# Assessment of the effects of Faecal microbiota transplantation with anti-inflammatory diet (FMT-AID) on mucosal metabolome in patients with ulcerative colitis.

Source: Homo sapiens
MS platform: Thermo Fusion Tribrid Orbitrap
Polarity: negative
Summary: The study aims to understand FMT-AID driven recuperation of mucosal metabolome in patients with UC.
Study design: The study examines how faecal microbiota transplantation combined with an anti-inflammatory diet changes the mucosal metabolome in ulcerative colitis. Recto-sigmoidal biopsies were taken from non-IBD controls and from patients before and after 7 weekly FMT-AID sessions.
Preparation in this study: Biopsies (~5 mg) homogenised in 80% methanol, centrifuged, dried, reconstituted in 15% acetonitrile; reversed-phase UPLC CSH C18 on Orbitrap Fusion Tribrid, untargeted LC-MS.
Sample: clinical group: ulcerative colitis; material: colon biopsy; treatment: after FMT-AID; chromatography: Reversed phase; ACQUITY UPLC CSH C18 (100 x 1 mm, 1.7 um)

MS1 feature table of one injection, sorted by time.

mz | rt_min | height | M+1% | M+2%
96.9717 | 0.82 | 6.6e4 | - | -
85.0293 | 0.82 | 6.4e4 | - | -
302.0648 | 0.82 | 6.3e4 | - | -
258.0386 | 0.82 | 6.2e4 | - | -
202.9324 | 0.82 | 5.6e4 | - | -
585.0775 | 0.82 | 4.5e4 | - | -
382.8916 | 0.82 | 3.5e4 | - | -
358.0660 | 0.82 | 3.5e4 | - | -
269.0547 | 0.82 | 2.9e4 | - | -
149.0455 | 0.85 | 7.5e4 | - | -
241.0120 | 0.85 | 6.9e4 | - | -
365.0492 | 0.85 | 6.4e4 | - | -
342.0711 | 0.85 | 6.4e4 | - | -
466.0364 | 0.85 | 5.8e4 | - | -
500.1265 | 0.85 | 5.5e4 | - | -
163.0247 | 0.85 | 4.8e4 | - | -
194.9516 | 0.85 | 4.2e4 | - | -
194.9153 | 0.85 | 3.2e4 | - | -
319.0438 | 0.85 | 3.0e4 | - | -
172.9856 | 0.85 | 1.6e4 | - | -
401.0576 | 0.88 | 9.5e4 | - | -
390.0810 | 0.88 | 8.4e4 | - | -
99.0086 | 0.88 | 7.9e4 | - | -
383.0471 | 0.88 | 7.8e4 | - | -
419.0682 | 0.88 | 7.3e4 | - | -
387.0101 | 0.88 | 7.0e4 | - | -
427.0539 | 0.88 | 6.4e4 | 43 | -
161.0626 | 0.88 | 6.3e4 | - | -
409.0435 | 0.88 | 5.6e4 | - | -
371.0151 | 0.88 | 5.5e4 | - | -
361.0180 | 0.88 | 5.1e4 | - | -
158.9253 | 0.88 | 4.8e4 | - | -
178.9402 | 0.88 | 4.4e4 | - | -
568.1292 | 0.88 | 4.2e4 | - | -
261.0730 | 0.88 | 4.0e4 | - | -
154.9751 | 0.88 | 3.6e4 | - | -
478.0971 | 0.88 | 2.9e4 | - | -
488.0579 | 0.88 | 2.8e4 | - | -
152.0023 | 0.88 | 2.5e4 | - | -
541.7892 | 0.88 | 2.5e4 | - | -
180.9559 | 0.88 | 2.1e4 | - | -
292.9141 | 0.88 | 2.0e4 | - | -
194.9551 | 0.88 | 2.0e4 | - | -
207.0682 | 0.88 | 2.0e4 | - | -
231.0277 | 0.88 | 2.0e4 | - | -
417.0209 | 0.88 | 1.7e4 | - | -
538.1187 | 0.88 | 1.5e4 | - | -
132.9002 | 0.90 | 1.0e5 | - | -
294.9278 | 0.90 | 7.4e4 | - | -
96.9800 | 0.90 | 6.7e4 | - | -
602.0301 | 0.90 | 6.5e4 | - | -
250.9729 | 0.90 | 6.4e4 | - | -
137.8917 | 0.90 | 6.3e4 | - | -
173.0092 | 0.90 | 6.3e4 | - | -
198.9180 | 0.90 | 6.2e4 | - | -
266.9587 | 0.90 | 5.9e4 | - | -
510.8594 | 0.90 | 5.5e4 | - | -
254.9914 | 0.90 | 5.4e4 | - | -
424.9660 | 0.90 | 5.1e4 | - | -
252.9054 | 0.90 | 4.9e4 | - | -
386.9737 | 0.90 | 4.4e4 | - | -
290.0108 | 0.90 | 4.4e4 | - | -
406.0673 | 0.90 | 3.7e4 | - | -
330.8706 | 0.90 | 3.4e4 | - | -
245.0071 | 0.90 | 3.3e4 | - | -
488.8776 | 0.90 | 2.9e4 | - | -
306.9394 | 0.90 | 2.8e4 | - | -
169.8336 | 0.90 | 2.8e4 | - | -
443.8120 | 0.90 | 2.7e4 | - | -
526.8245 | 0.90 | 2.3e4 | - | -
436.9660 | 0.90 | 2.1e4 | - | -
101.9336 | 0.90 | 2.1e4 | - | -
190.9518 | 0.90 | 2.0e4 | - | -
526.0350 | 0.90 | 2.0e4 | - | -
494.8645 | 0.90 | 1.8e4 | - | -
198.8932 | 0.90 | 1.7e4 | - | -
294.8720 | 0.90 | 1.7e4 | - | -
348.9499 | 0.90 | 1.7e4 | - | -
284.9786 | 0.90 | 1.7e4 | - | -
431.0362 | 0.90 | 1.5e4 | - | -
80.9632 | 0.90 | 1.3e4 | - | -
388.0653 | 0.93 | 1.0e5 | - | -
381.8118 | 0.93 | 9.0e4 | - | -
298.9107 | 0.93 | 8.4e4 | - | -
396.8876 | 0.93 | 7.3e4 | - | -
260.9338 | 0.93 | 7.2e4 | - | -
290.0884 | 0.93 | 6.9e4 | - | -
319.8116 | 0.93 | 6.9e4 | - | -
341.0046 | 0.93 | 6.8e4 | - | -
197.8950 | 0.93 | 6.7e4 | - | -
194.9520 | 0.93 | 6.0e4 | - | -
110.9756 | 0.93 | 4.9e4 | - | -
343.0203 | 0.93 | 4.1e4 | - | -
374.9056 | 0.93 | 4.1e4 | - | -
159.9652 | 0.93 | 4.0e4 | - | -
303.8167 | 0.93 | 3.7e4 | - | -
365.8169 | 0.93 | 3.3e4 | - | -
496.8635 | 0.93 | 3.2e4 | - | -
428.8476 | 0.93 | 3.0e4 | - | -
268.8704 | 0.93 | 2.9e4 | - | -
378.9815 | 0.93 | 2.2e4 | - | -
176.9406 | 0.93 | 2.2e4 | - | -
356.9896 | 0.93 | 2.1e4 | - | -
519.0527 | 0.93 | 1.9e4 | - | -
328.0621 | 0.93 | 1.9e4 | - | -
574.9360 | 0.93 | 1.8e4 | - | -
82.9788 | 0.93 | 1.8e4 | - | -
284.8427 | 0.93 | 1.7e4 | - | -
552.9536 | 0.93 | 1.7e4 | - | -
145.9235 | 0.93 | 1.4e4 | - | -
294.9992 | 0.96 | 8.1e4 | - | -
326.0650 | 0.96 | 5.7e4 | - | -
261.8054 | 0.96 | 4.7e4 | - | -
321.8086 | 0.96 | 4.1e4 | - | -
80.9760 | 0.96 | 3.8e4 | - | -
167.8367 | 0.96 | 3.8e4 | - | -
96.9807 | 0.96 | 3.0e4 | - | -
136.8928 | 0.96 | 2.9e4 | - | -
383.8090 | 0.96 | 2.6e4 | - | -
236.0236 | 0.96 | 2.6e4 | - | -
476.9585 | 0.96 | 2.3e4 | - | -
486.0424 | 0.96 | 2.1e4 | - | -
394.9916 | 0.96 | 2.0e4 | - | -
116.9208 | 0.96 | 1.8e4 | - | -
369.9770 | 0.96 | 1.8e4 | - | -
132.9492 | 0.96 | 1.7e4 | - | -
438.9818 | 0.96 | 1.4e4 | - | -
159.0106 | 0.99 | 1.0e5 | - | -
442.1205 | 0.99 | 8.1e4 | - | -
118.9483 | 0.99 | 7.3e4 | - | -
381.8798 | 0.99 | 4.7e4 | - | -
133.4231 | 0.99 | 4.5e4 | - | -
132.6069 | 0.99 | 4.5e4 | - | -
328.9683 | 0.99 | 3.9e4 | - | -
143.9703 | 0.99 | 3.1e4 | - | -
313.0098 | 0.99 | 2.6e4 | - | -
305.8137 | 0.99 | 2.3e4 | - | -
366.9152 | 0.99 | 2.2e4 | - | -
177.0405 | 0.99 | 2.0e4 | - | -
429.0207 | 0.99 | 1.8e4 | - | -
303.0125 | 1.02 | 1.1e5 | - | -
221.9025 | 1.02 | 1.0e5 | - | -
214.9963 | 1.02 | 9.7e4 | - | -
363.0337 | 1.02 | 6.8e4 | - | -
232.9396 | 1.02 | 6.5e4 | - | -
701.1925 | 1.02 | 5.5e4 | - | -
236.9783 | 1.02 | 4.5e4 | - | -
763.1930 | 1.02 | 4.2e4 | - | -
223.8996 | 1.02 | 3.5e4 | - | -
334.9554 | 1.02 | 3.1e4 | - | -
192.9699 | 1.02 | 2.9e4 | - | -
304.1153 | 1.02 | 2.9e4 | - | -
321.0230 | 1.02 | 2.8e4 | - | -
343.0520 | 1.02 | 2.8e4 | - | -
146.9619 | 1.02 | 1.5e4 | - | -
133.0307 | 1.05 | 9.7e4 | - | -
259.8763 | 1.05 | 8.9e4 | - | -
325.0413 | 1.05 | 6.7e4 | - | -
517.9989 | 1.05 | 6.5e4 | - | -
448.0864 | 1.05 | 5.5e4 | - | -
225.0628 | 1.05 | 4.8e4 | - | -
295.8530 | 1.05 | 4.7e4 | - | -
211.0014 | 1.05 | 4.4e4 | - | -
331.9479 | 1.05 | 3.6e4 | - | -
280.9931 | 1.05 | 3.1e4 | - | -
337.0779 | 1.05 | 2.8e4 | - | -
166.9985 | 1.08 | 1.0e5 | - | -
133.0112 | 1.08 | 8.7e4 | - | -
148.0437 | 1.08 | 4.9e4 | - | -
89.0219 | 1.08 | 2.3e4 | - | -
237.0032 | 1.08 | 1.9e4 | - | -
279.0043 | 1.08 | 1.5e4 | - | -
222.8423 | 1.08 | 1.2e4 | - | -
132.9974 | 1.11 | 5.9e4 | - | -
293.8560 | 1.11 | 4.7e4 | - | -
91.0059 | 1.11 | 1.5e4 | - | -
190.9730 | 1.14 | 8.6e4 | - | -
233.0082 | 1.14 | 7.3e4 | - | -
206.8700 | 1.14 | 2.7e4 | - | -
282.9158 | 1.14 | 1.5e4 | - | -
298.9632 | 1.14 | 1.1e4 | - | -
271.8270 | 1.14 | 1.0e4 | - | -
221.8345 | 1.17 | 8.9e4 | - | -
152.9958 | 1.17 | 8.8e4 | - | -
200.9335 | 1.17 | 7.1e4 | - | -
245.8105 | 1.17 | 6.9e4 | - | -
152.0231 | 1.17 | 3.2e4 | - | -
316.9813 | 1.17 | 2.2e4 | - | -
318.9967 | 1.17 | 1.9e4 | - | -
188.9999 | 1.17 | 1.8e4 | - | -
208.8670 | 1.17 | 1.6e4 | - | -
206.9379 | 1.17 | 1.5e4 | - | -
224.8428 | 1.17 | 1.2e4 | - | -
310.9788 | 1.17 | 1.1e4 | - | -
218.8960 | 1.17 | 1.1e4 | - | -
114.0243 | 1.20 | 6.1e4 | - | -
223.8316 | 1.20 | 5.5e4 | - | -
78.9187 | 1.20 | 4.9e4 | - | -
188.0453 | 1.20 | 4.5e4 | - | -
80.9167 | 1.20 | 4.1e4 | - | -
300.0398 | 1.20 | 3.6e4 | - | -
281.0200 | 1.20 | 2.0e4 | - | -
122.8941 | 1.20 | 1.8e4 | - | -
250.9517 | 1.20 | 1.7e4 | - | -
608.1510 | 1.20 | 1.4e4 | - | -
188.8660 | 1.20 | 1.3e4 | - | -
266.9890 | 1.20 | 1.2e4 | - | -
243.9683 | 1.20 | 1.2e4 | - | -
214.8907 | 1.20 | 9.9e3 | - | -
241.7580 | 1.23 | 4.1e4 | - | -
160.0299 | 1.23 | 3.2e4 | - | -
243.7554 | 1.23 | 2.5e4 | - | -
239.8211 | 1.23 | 1.5e4 | - | -
194.9872 | 1.23 | 1.3e4 | - | -
361.8765 | 1.23 | 1.1e4 | - | -
359.8795 | 1.23 | 1.1e4 | - | -
182.9230 | 1.23 | 9.9e3 | - | -
192.9883 | 1.23 | 9.4e3 | - | -
105.0192 | 1.26 | 6.6e4 | - | -
217.8834 | 1.26 | 4.5e4 | - | -
239.7605 | 1.26 | 2.5e4 | - | -
443.1076 | 1.26 | 2.0e4 | - | -
210.9507 | 1.26 | 1.8e4 | - | -
164.8394 | 1.26 | 1.6e4 | - | -
171.8964 | 1.26 | 1.3e4 | - | -
435.0895 | 1.26 | 1.2e4 | - | -
320.8926 | 1.26 | 1.2e4 | - | -
208.9536 | 1.29 | 5.4e4 | - | -
157.8628 | 1.29 | 3.8e4 | - | -
197.8028 | 1.29 | 2.9e4 | - | -
211.8940 | 1.29 | 2.7e4 | - | -
366.0576 | 1.29 | 2.2e4 | - | -
256.9965 | 1.29 | 1.8e4 | - | -
251.8632 | 1.29 | 1.6e4 | - | -
453.1003 | 1.29 | 1.3e4 | - | -
248.9784 | 1.29 | 1.3e4 | - | -
388.0833 | 1.29 | 1.3e4 | - | -
89.0287 | 1.29 | 1.0e4 | - | -
89.0337 | 1.31 | 4.0e4 | - | -
386.0862 | 1.31 | 3.7e4 | - | -
159.8600 | 1.31 | 2.0e4 | - | -
249.8661 | 1.31 | 1.8e4 | - | -
169.8994 | 1.31 | 1.6e4 | - | -
126.9048 | 1.31 | 1.3e4 | - | -
89.0149 | 1.34 | 4.1e4 | - | -
260.9252 | 1.34 | 2.1e4 | - | -
156.8657 | 1.34 | 1.6e4 | - | -
372.9321 | 1.34 | 1.2e4 | - | -
286.8432 | 1.34 | 1.2e4 | - | -
89.0179 | 1.34 | 1.0e4 | - | -
284.8427 | 1.34 | 8.9e3 | - | -
159.9391 | 1.34 | 8.2e3 | - | -
105.0191 | 1.37 | 9.4e4 | - | -
216.8989 | 1.37 | 3.5e4 | - | -
96.9713 | 1.37 | 3.5e4 | - | -
377.0840 | 1.37 | 3.3e4 | - | -
192.9700 | 1.37 | 2.5e4 | - | -
439.0163 | 1.37 | 2.2e4 | - | -
390.9007 | 1.37 | 1.5e4 | - | -
161.9136 | 1.37 | 1.2e4 | - | -
158.9253 | 1.37 | 7.6e3 | - | -
231.8633 | 1.40 | 3.1e4 | - | -
336.8876 | 1.40 | 3.0e4 | 36 | -
421.0059 | 1.40 | 1.7e4 | - | -
314.8965 | 1.40 | 1.4e4 | - | -
460.9986 | 1.40 | 1.1e4 | - | -
151.8741 | 1.40 | 1.1e4 | - | -
341.0302 | 1.43 | 3.2e4 | - | -
90.9937 | 1.43 | 2.7e4 | - | -
360.9983 | 1.43 | 2.2e4 | - | -
278.8991 | 1.43 | 1.8e4 | - | -
283.8349 | 1.43 | 1.5e4 | - | -
136.9176 | 1.43 | 1.5e4 | - | -
172.9857 | 1.43 | 1.3e4 | - | -
316.8539 | 1.43 | 1.0e4 | - | -
198.8882 | 1.43 | 9.9e3 | - | -
276.8844 | 1.43 | 8.7e3 | - | -
233.8604 | 1.43 | 7.8e3 | - | -
164.9570 | 1.46 | 6.8e4 | - | -
306.0582 | 1.46 | 3.4e4 | - | -
274.8874 | 1.46 | 3.0e4 | - | -
216.9191 | 1.46 | 2.4e4 | - | -
226.9276 | 1.46 | 1.9e4 | - | -
181.9472 | 1.46 | 1.6e4 | - | -
398.9981 | 1.46 | 1.6e4 | - | -
214.8841 | 1.46 | 1.4e4 | - | -
341.7934 | 1.46 | 1.0e4 | - | -
208.9833 | 1.49 | 9.0e4 | - | -
333.0942 | 1.49 | 8.8e4 | 14 | -
420.0218 | 1.49 | 6.2e4 | - | -
275.8896 | 1.49 | 3.1e4 | - | -
166.9751 | 1.49 | 2.9e4 | - | -
212.8870 | 1.49 | 2.4e4 | - | -
270.9539 | 1.49 | 2.3e4 | - | -
277.8867 | 1.49 | 1.1e4 | - | -
293.9999 | 1.49 | 1.1e4 | - | -
272.0179 | 1.49 | 1.1e4 | - | -
223.9181 | 1.52 | 6.6e4 | - | -
201.0381 | 1.52 | 5.0e4 | - | -
148.9800 | 1.52 | 4.9e4 | - | -
231.9677 | 1.52 | 3.4e4 | - | -
89.0266 | 1.52 | 3.0e4 | - | -
444.0330 | 1.52 | 2.8e4 | - | -
239.9129 | 1.52 | 2.5e4 | - | -
112.0403 | 1.52 | 1.1e4 | - | -
157.0118 | 1.55 | 9.5e4 | - | -
218.9824 | 1.55 | 5.1e4 | - | -
125.8731 | 1.55 | 5.1e4 | - | -
233.9470 | 1.55 | 4.2e4 | - | -
179.8418 | 1.55 | 1.9e4 | - | -
225.9152 | 1.55 | 1.8e4 | - | -
241.8922 | 1.55 | 1.7e4 | - | -
208.9739 | 1.55 | 1.5e4 | - | -
300.0258 | 1.55 | 1.4e4 | - | -
380.0035 | 1.55 | 1.3e4 | - | -
404.0267 | 1.55 | 1.1e4 | - | -
399.0102 | 1.55 | 7.3e3 | - | -
127.8701 | 1.58 | 3.0e4 | - | -
89.0339 | 1.58 | 2.8e4 | - | -
222.8299 | 1.58 | 2.0e4 | - | -
231.9995 | 1.58 | 1.8e4 | - | -
286.9705 | 1.58 | 1.6e4 | - | -
199.8007 | 1.58 | 1.6e4 | - | -
613.1407 | 1.58 | 1.2e4 | - | -
169.0870 | 1.58 | 7.7e3 | - | -
199.0013 | 1.61 | 6.2e4 | - | -
272.0002 | 1.61 | 5.6e4 | - | -
119.9469 | 1.61 | 2.6e4 | - | -
148.9621 | 1.61 | 1.9e4 | - | -
224.8270 | 1.61 | 1.9e4 | - | -
187.8735 | 1.61 | 1.1e4 | - | -
428.0380 | 1.61 | 1.1e4 | - | -
150.0230 | 1.61 | 7.2e3 | - | -
135.0450 | 1.61 | 6.8e3 | - | -
275.0176 | 1.64 | 4.8e4 | - | -
180.0666 | 1.64 | 4.0e4 | - | -
238.0254 | 1.64 | 2.9e4 | - | -
248.0543 | 1.64 | 2.6e4 | - | -
195.8058 | 1.64 | 2.6e4 | - | -
226.9495 | 1.64 | 1.2e4 | - | -
181.9175 | 1.64 | 1.0e4 | - | -
240.0225 | 1.64 | 1.0e4 | - | -
124.9816 | 1.64 | 9.9e3 | - | -
156.0302 | 1.64 | 7.5e3 | - | -
184.9387 | 1.64 | 7.1e3 | - | -
200.9235 | 1.64 | 7.1e3 | - | -
138.9332 | 1.67 | 7.4e4 | - | -
197.8026 | 1.67 | 3.5e4 | - | -
311.0380 | 1.67 | 2.9e4 | - | -
200.9038 | 1.67 | 1.6e4 | - | -
210.9328 | 1.67 | 1.0e4 | - | -
121.9439 | 1.67 | 9.8e3 | - | -
197.8167 | 1.67 | 9.3e3 | - | -
141.0192 | 1.67 | 7.9e3 | - | -
191.9464 | 1.67 | 7.4e3 | - | -
439.6845 | 1.70 | 5.4e4 | - | -
224.9798 | 1.70 | 4.7e4 | - | -
217.0831 | 1.70 | 3.5e4 | - | -
195.8165 | 1.70 | 3.4e4 | - | -
227.8945 | 1.70 | 3.3e4 | - | -
266.9466 | 1.70 | 2.8e4 | - | -
335.0498 | 1.70 | 2.8e4 | - | -
140.9303 | 1.70 | 2.7e4 | - | -
294.0292 | 1.70 | 2.4e4 | - | -
437.6876 | 1.70 | 2.2e4 | - | -
404.0148 | 1.70 | 1.9e4 | - | -
202.9978 | 1.70 | 1.7e4 | - | -
168.0181 | 1.70 | 1.5e4 | - | -
264.9888 | 1.70 | 1.4e4 | - | -
286.9802 | 1.70 | 1.3e4 | - | -
80.9760 | 1.70 | 9.9e3 | - | -
172.8712 | 1.70 | 9.6e3 | - | -
270.9852 | 1.70 | 8.8e3 | - | -
137.8990 | 1.70 | 8.3e3 | - | -
82.9788 | 1.70 | 8.0e3 | - | -
260.7675 | 1.70 | 7.4e3 | - | -
225.8974 | 1.73 | 9.6e4 | - | -
441.6814 | 1.73 | 5.3e4 | - | -
443.6785 | 1.73 | 3.4e4 | - | -
197.8124 | 1.73 | 3.4e4 | - | -
197.8387 | 1.73 | 2.3e4 | - | -
195.8155 | 1.73 | 2.2e4 | - | -
96.9220 | 1.73 | 2.2e4 | - | -
195.8414 | 1.73 | 1.9e4 | - | -
199.8735 | 1.73 | 1.6e4 | - | -
222.8860 | 1.73 | 1.6e4 | - | -
226.9769 | 1.73 | 1.5e4 | - | -
445.6755 | 1.73 | 1.4e4 | - | -
133.0505 | 1.73 | 1.4e4 | - | -
170.8708 | 1.73 | 1.3e4 | - | -
168.9439 | 1.73 | 1.2e4 | - | -
199.8361 | 1.73 | 1.1e4 | - | -
236.8578 | 1.73 | 8.2e3 | - | -
172.8679 | 1.73 | 8.1e3 | - | -
132.9001 | 1.73 | 7.6e3 | - | -
262.7646 | 1.73 | 7.5e3 | - | -
404.6552 | 1.73 | 6.5e3 | - | -
196.8115 | 1.76 | 9.2e4 | - | -
156.8955 | 1.76 | 6.9e4 | - | -
164.8395 | 1.76 | 2.6e4 | - | -
